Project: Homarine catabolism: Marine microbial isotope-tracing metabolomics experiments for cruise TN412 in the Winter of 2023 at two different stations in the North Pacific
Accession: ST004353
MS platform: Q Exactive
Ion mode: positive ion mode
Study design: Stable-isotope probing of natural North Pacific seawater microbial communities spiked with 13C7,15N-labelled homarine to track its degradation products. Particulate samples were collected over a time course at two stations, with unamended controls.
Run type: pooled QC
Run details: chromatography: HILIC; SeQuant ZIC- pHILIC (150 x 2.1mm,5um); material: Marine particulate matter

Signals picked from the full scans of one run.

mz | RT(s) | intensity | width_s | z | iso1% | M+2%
244.093 | 528 | 2.4e5 | 12 | 1 | 18 | -
178.118 | 528 | 1.2e5 | 17 | - | - | -
350.899 | 528 | 4.4e4 | 30 | - | - | -
356.192 | 528 | 3.7e4 | 10 | - | - | -
178.112 | 528 | 3.6e4 | 21 | - | - | -
144.928 | 528 | 3.1e4 | 48 | - | - | -
180.118 | 529 | 1.2e5 | 16 | - | - | -
160.088 | 529 | 3.9e4 | 21 | - | - | -
179.115 | 530 | 8.1e4 | 14 | - | - | -
416.871 | 530 | 4.4e4 | 25 | - | - | -
185.092 | 531 | 2.6e5 | 13 | 1 | 9 | -
266.075 | 531 | 1.5e5 | 13 | - | - | -
174.113 | 531 | 1.4e5 | 23 | - | - | -
182.067 | 531 | 1.3e5 | 14 | - | - | -
162.095 | 531 | 1.2e5 | 15 | - | - | -
400.244 | 531 | 5.9e4 | 76 | - | - | -
296.918 | 531 | 5.1e4 | 29 | - | - | -
60.058 | 531 | 3.2e4 | 9 | - | - | -
168.044 | 531 | 3.0e4 | 8 | - | - | -
179.121 | 532 | 1.2e5 | 18 | - | - | -
159.065 | 532 | 3.7e4 | 24 | - | - | -
177.114 | 533 | 6.5e4 | 18 | - | - | -
99.067 | 533 | 4.2e4 | 7 | - | - | -
134.071 | 533 | 3.8e4 | 10 | - | - | -
107.071 | 533 | 3.4e4 | 114 | - | - | -
153.077 | 533 | 3.1e4 | 21 | - | - | -
194.104 | 533 | 3.0e4 | 4 | - | - | -
113.000 | 534 | 6.4e4 | 20 | - | - | -
226.180 | 534 | 3.7e4 | 22 | - | - | -
213.123 | 534 | 3.5e4 | 50 | - | - | -
219.048 | 534 | 3.2e4 | 23 | - | - | -
402.883 | 534 | 3.1e4 | 27 | - | - | -
170.118 | 535 | 1.6e5 | 14 | - | - | -
176.092 | 535 | 8.1e4 | 15 | - | - | -
188.942 | 535 | 6.8e4 | 49 | - | - | -
102.034 | 535 | 6.4e4 | 50 | - | - | -
166.975 | 535 | 3.8e4 | 46 | - | - | -
198.113 | 535 | 3.8e4 | 16 | - | - | -
313.996 | 535 | 3.5e4 | 49 | - | - | -
135.067 | 535 | 3.3e4 | 10 | - | - | -
